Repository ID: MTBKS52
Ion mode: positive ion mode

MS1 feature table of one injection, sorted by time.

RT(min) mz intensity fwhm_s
6.66 115.968 1.6e1 16
6.68 567.330 1.3e1 2
6.71 155.004 4.1e1 18
6.71 128.955 3.8e1 9
6.72 111.989 1.5e1 5
6.73 100.513 1.4e1 7
6.75 128.959 3.8e1 3
6.75 838.311 1.8e1 4
6.81 186.962 3.0e1 5
6.81 142.970 1.7e1 5
6.82 158.001 1.1e1 7
6.82 145.931 9.4e0 4
6.85 111.985 1.5e1 4
6.86 110.022 2.2e1 8
6.87 114.972 9.9e0 10
6.87 128.959 4.0e1 10
6.89 112.019 3.1e1 29
6.90 185.991 1.7e1 4
6.91 102.095 2.7e1 6
6.91 115.970 2.0e1 9
6.93 186.965 2.9e1 7
6.95 112.960 1.2e1 6
6.95 169.983 1.1e1 2
6.96 331.086 2.7e1 4
6.96 158.009 1.3e1 5
6.96 563.307 1.0e1 4
6.97 155.000 3.4e1 7
6.97 809.235 1.1e1 5
6.98 184.985 9.5e0 6
6.98 117.962 1.0e1 4
6.99 159.969 9.5e0 5
7.00 172.001 1.0e1 4
7.02 128.956 4.5e1 16
7.02 110.024 1.9e1 13
7.03 201.019 2.5e1 3
7.03 111.987 1.9e1 11
7.05 186.961 2.9e1 7
7.06 430.004 2.8e1 3
7.06 142.967 1.0e1 4
7.07 330.082 4.1e1 5
7.07 549.144 1.3e1 3
7.08 112.023 2.2e1 6
7.08 185.993 1.4e1 5
7.10 529.172 2.3e1 6
7.10 645.303 2.3e1 7
7.10 683.259 9.1e0 4
7.12 679.454 6.1e1 3
7.12 360.285 5.9e1 4
7.12 505.359 5.6e1 4
7.12 177.134 5.4e1 4
7.12 213.157 4.9e1 5
7.12 159.122 4.8e1 5
7.12 267.077 4.4e1 3
7.12 311.229 4.2e1 4
7.12 603.431 3.8e1 3
7.12 680.447 3.3e1 4
7.13 712.229 6.1e1 5
7.13 708.388 4.1e1 4
7.13 695.408 2.9e1 4
7.13 506.376 2.2e1 4
7.13 171.107 2.1e1 4
7.13 167.150 1.8e1 6
7.13 265.226 1.7e1 4
7.13 302.085 1.5e1 3
7.13 328.252 1.0e1 4
7.14 307.101 4.3e1 3
7.15 391.168 1.1e1 6
7.15 179.155 9.1e0 4
7.15 557.175 4.6e1 4
7.15 135.124 2.4e1 6
7.15 382.161 2.0e1 4
7.16 239.193 1.3e1 3
7.18 169.987 1.3e1 4
7.19 297.227 2.6e1 7
7.19 163.041 1.3e1 4
7.20 360.292 3.4e1 5
7.20 177.129 2.5e1 4
7.20 385.158 3.9e1 4
7.21 133.108 1.4e1 3
7.26 241.894 1.1e1 7
7.26 497.150 4.8e1 3
7.26 675.238 1.3e1 2
7.26 135.085 1.1e1 4
7.29 145.936 1.0e1 4
7.30 102.092 2.3e1 5
7.30 114.969 1.1e1 4
7.30 117.962 9.1e0 4
7.31 169.984 1.9e1 2
7.32 111.987 2.1e1 5
7.32 112.962 1.2e1 4
7.33 102.096 2.6e1 17
7.36 111.990 2.6e1 9
7.37 169.980 1.1e1 3
7.39 112.020 3.3e1 22
7.39 110.022 2.5e1 22
7.40 155.005 4.2e1 25
7.42 201.016 2.8e1 7
7.42 169.989 1.3e1 6
7.42 130.972 3.9e1 37
7.43 185.994 1.7e1 3
7.44 182.992 2.4e1 6
7.44 169.983 1.6e1 10
7.47 185.988 2.2e1 8
7.48 283.078 2.9e1 5
7.48 599.192 9.1e0 6
7.49 285.075 2.2e1 3
7.49 115.971 1.8e1 8
7.51 139.968 1.1e1 4
7.53 685.469 3.4e1 4
7.53 167.149 2.8e1 6
7.53 211.141 1.8e1 7
7.53 880.280 1.3e1 3
7.54 348.288 3.6e1 3
7.54 171.108 2.7e1 2
7.54 723.409 2.2e1 4
7.54 722.400 9.9e0 4
7.54 427.174 9.1e0 4
7.55 159.123 5.1e1 5
7.55 489.368 4.0e1 4
7.55 389.172 2.9e1 4
7.55 699.439 2.5e1 4
7.55 151.116 2.4e1 5
7.55 313.251 2.2e1 4
7.55 150.146 1.4e1 6
7.56 481.333 3.0e1 4
7.56 713.431 2.5e1 4
7.56 597.305 1.4e1 4
7.57 128.960 3.2e1 6
7.57 481.321 2.6e1 4
7.57 253.083 2.2e1 5
7.57 614.326 1.7e1 4
7.57 107.090 1.1e1 4
7.58 683.490 3.5e1 3
7.58 615.317 1.8e1 5
7.58 111.524 1.4e1 14
7.59 376.315 3.2e1 3
7.59 143.966 1.0e1 4
7.59 112.018 2.3e1 5
7.60 100.511 1.0e1 6
7.61 158.968 5.5e1 16
7.61 115.969 1.5e1 7
7.63 597.326 1.9e1 4
7.63 139.993 1.4e1 5
7.64 387.178 4.9e1 7
7.64 121.109 3.4e1 5
7.64 167.154 2.5e1 6
7.64 239.079 2.2e1 5
7.64 107.088 1.9e1 4
7.64 497.228 1.4e1 3
7.64 569.355 1.4e1 6
7.64 135.123 5.5e1 7
7.64 119.091 5.4e1 6
7.64 137.137 4.8e1 5
7.64 309.112 2.1e1 5
7.64 123.084 2.0e1 4
7.64 604.327 1.6e1 4
7.64 109.102 1.4e1 4
7.64 778.303 8.9e0 3
7.65 133.105 5.7e1 7
7.65 569.364 2.4e1 5
7.65 452.237 2.0e1 3
7.65 536.158 1.4e1 4
7.66 102.097 2.3e1 6
7.66 134.114 9.1e0 5
7.67 237.158 2.8e1 7
7.67 496.220 1.8e1 4
7.67 583.365 1.1e1 7
7.67 328.144 1.1e1 2
7.68 366.154 2.9e1 4
7.68 167.149 1.8e1 4
7.69 484.249 2.8e1 3
7.70 310.104 2.2e1 3
7.70 467.277 1.4e1 4
7.71 486.249 1.6e1 3
7.72 137.140 2.6e1 4
7.72 277.093 1.2e1 6
7.72 143.963 9.1e0 4
7.73 180.158 4.7e1 5
7.74 182.990 3.0e1 6
7.74 158.012 9.5e0 6
7.75 487.232 1.7e1 3
7.75 111.526 1.0e1 8
7.75 112.017 3.5e1 3
7.75 139.988 1.3e1 3
7.76 135.120 1.9e1 4
7.76 115.974 1.2e1 6
7.77 309.116 2.0e1 4
7.80 115.967 1.7e1 7
7.81 185.989 1.5e1 5
7.81 114.971 9.1e0 6
7.82 169.986 1.3e1 3
7.83 155.004 4.3e1 9
7.84 112.962 1.4e1 6
7.85 241.891 1.4e1 8
7.86 602.372 4.7e1 4
7.86 128.956 3.7e1 8
7.86 184.990 1.1e1 5
7.86 505.287 3.6e1 3
7.86 680.272 2.8e1 5
7.86 100.513 1.6e1 13
